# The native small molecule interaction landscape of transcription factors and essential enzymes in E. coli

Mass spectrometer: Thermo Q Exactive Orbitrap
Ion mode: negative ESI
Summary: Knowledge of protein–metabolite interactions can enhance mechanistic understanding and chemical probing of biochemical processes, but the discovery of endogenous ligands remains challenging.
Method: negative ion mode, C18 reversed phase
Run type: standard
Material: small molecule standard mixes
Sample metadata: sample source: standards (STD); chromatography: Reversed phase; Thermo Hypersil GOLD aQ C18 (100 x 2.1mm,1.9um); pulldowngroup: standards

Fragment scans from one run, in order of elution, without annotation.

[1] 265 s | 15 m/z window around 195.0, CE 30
	169.0 ... 1.00
	168.9 ... 0.26
	154.9 ... 0.19
	150.9 ... 0.19
	183.0 ... 0.17
	178.9 ... 0.16
	170.0 ... 0.15
	187.0 ... 0.11
	155.9 ... 0.10
	176.9 ... 0.10
	181.0 ... 0.07
	156.9 ... 0.07
	183.0 ... 0.06
	170.9 ... 0.04
	171.0 ... 0.04
	119.0 ... 0.04
	77.0 ... 0.03

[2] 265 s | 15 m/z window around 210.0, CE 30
	181.0 ... 1.00
	183.0 ... 0.20
	182.0 ... 0.18
	153.0 ... 0.16
	204.0 ... 0.16
	208.1 ... 0.15
	144.0 ... 0.11
	163.0 ... 0.11
	135.0 ... 0.09
	196.9 ... 0.07
	209.0 ... 0.06
	198.0 ... 0.05
	119.0 ... 0.04
	183.0 ... 0.04
	159.0 ... 0.04
	154.0 ... 0.03

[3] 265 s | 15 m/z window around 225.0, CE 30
	196.9 ... 1.00
	178.9 ... 0.31
	223.1 ... 0.18
	195.0 ... 0.10
	181.0 ... 0.10
	224.9 ... 0.10
	168.9 ... 0.06
	197.9 ... 0.06
	150.9 ... 0.05
	167.0 ... 0.05
	198.9 ... 0.04
	95.0 ... 0.04
	183.0 ... 0.04
	221.2 ... 0.04
	224.1 ... 0.03
	119.0 ... 0.03
	182.0 ... 0.03

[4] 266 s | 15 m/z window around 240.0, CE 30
	196.9 ... 1.00
	211.0 ... 0.49
	178.9 ... 0.27
	210.9 ... 0.23
	194.9 ... 0.22
	205.0 ... 0.19
	103.0 ... 0.17
	147.0 ... 0.16
	192.9 ... 0.14
	219.0 ... 0.14
	168.9 ... 0.14
	177.0 ... 0.13
	212.9 ... 0.12
	133.0 ... 0.11
	119.0 ... 0.11
	105.0 ... 0.11
	239.0 ... 0.11
	206.9 ... 0.11

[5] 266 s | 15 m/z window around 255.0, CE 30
	253.1 ... 1.00
	254.1 ... 0.16
	147.0 ... 0.11
	210.9 ... 0.09
	63.0 ... 0.07
	133.0 ... 0.07
	103.0 ... 0.06
	143.0 ... 0.06
	220.9 ... 0.06
	209.1 ... 0.05
	255.2 ... 0.05
	119.0 ... 0.05
	107.0 ... 0.05
	192.9 ... 0.04
	232.9 ... 0.04
	131.0 ... 0.04
	238.9 ... 0.04
	206.9 ... 0.03

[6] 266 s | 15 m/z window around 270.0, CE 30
	147.0 ... 1.00
	175.0 ... 0.46
	252.0 ... 0.45
	119.0 ... 0.40
	133.0 ... 0.35
	220.9 ... 0.33
	248.9 ... 0.29
	267.1 ... 0.26
	134.0 ... 0.25
	192.9 ... 0.18
	127.1 ... 0.16
	131.0 ... 0.16
	161.0 ... 0.15
	121.0 ... 0.12
	103.0 ... 0.09
	206.9 ... 0.08
	97.0 ... 0.08
	269.2 ... 0.07

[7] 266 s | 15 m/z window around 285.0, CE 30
	147.0 ... 1.00
	175.0 ... 0.63
	268.0 ... 0.35
	283.1 ... 0.27
	133.0 ... 0.24
	131.0 ... 0.23
	119.0 ... 0.21
	220.9 ... 0.14
	161.0 ... 0.13
	159.0 ... 0.11
	248.9 ... 0.09
	276.9 ... 0.08
	283.3 ... 0.08
	103.0 ... 0.07
	269.0 ... 0.06
	284.1 ... 0.05
	267.0 ... 0.05
	192.9 ... 0.05

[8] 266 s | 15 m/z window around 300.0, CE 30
	147.0 ... 1.00
	175.0 ... 0.76
	119.0 ... 0.17
	220.9 ... 0.08
	297.2 ... 0.05
	236.9 ... 0.04
	238.9 ... 0.04
	266.9 ... 0.04
	192.9 ... 0.04
	297.2 ... 0.03
	183.0 ... 0.03

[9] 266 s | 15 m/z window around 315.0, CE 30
	311.2 ... 1.00
	236.9 ... 0.69
	183.0 ... 0.62
	264.9 ... 0.38
	312.2 ... 0.24
	147.0 ... 0.20
	220.9 ... 0.19
	208.9 ... 0.14
	97.0 ... 0.13
	196.9 ... 0.13
	252.9 ... 0.12
	280.9 ... 0.11
	308.9 ... 0.10
	192.9 ... 0.09
	254.9 ... 0.09
	226.1 ... 0.09
	181.0 ... 0.09
	278.9 ... 0.08

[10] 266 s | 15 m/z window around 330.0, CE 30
	325.2 ... 1.00
	183.0 ... 0.67
	326.2 ... 0.28
	236.9 ... 0.22
	184.0 ... 0.11
	278.9 ... 0.10
	280.9 ... 0.10
	147.0 ... 0.10
	220.9 ... 0.08
	264.9 ... 0.07
	294.9 ... 0.07
	252.9 ... 0.07
	208.9 ... 0.06
	326.9 ... 0.06
	248.9 ... 0.06
	264.9 ... 0.06
	196.9 ... 0.06
	210.9 ... 0.05

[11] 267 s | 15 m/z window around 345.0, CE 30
	339.2 ... 1.00
	183.0 ... 0.81
	310.9 ... 0.39
	266.9 ... 0.34
	340.2 ... 0.30
	181.0 ... 0.27
	220.9 ... 0.26
	147.0 ... 0.22
	282.9 ... 0.18
	184.0 ... 0.13
	248.9 ... 0.12
	238.9 ... 0.12
	175.0 ... 0.12
	312.9 ... 0.12
	236.9 ... 0.11
	119.0 ... 0.09
	236.9 ... 0.09
	239.9 ... 0.09

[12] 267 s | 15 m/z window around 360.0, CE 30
	264.9 ... 1.00
	236.9 ... 0.99
	147.0 ... 0.83
	326.9 ... 0.78
	196.9 ... 0.48
	278.9 ... 0.47
	334.9 ... 0.37
	280.9 ... 0.35
	266.9 ... 0.34
	220.9 ... 0.33
	310.9 ... 0.30
	57.0 ... 0.29
	306.9 ... 0.28
	322.9 ... 0.26
	354.9 ... 0.24
	282.9 ... 0.23
	294.9 ... 0.22
	326.9 ... 0.22
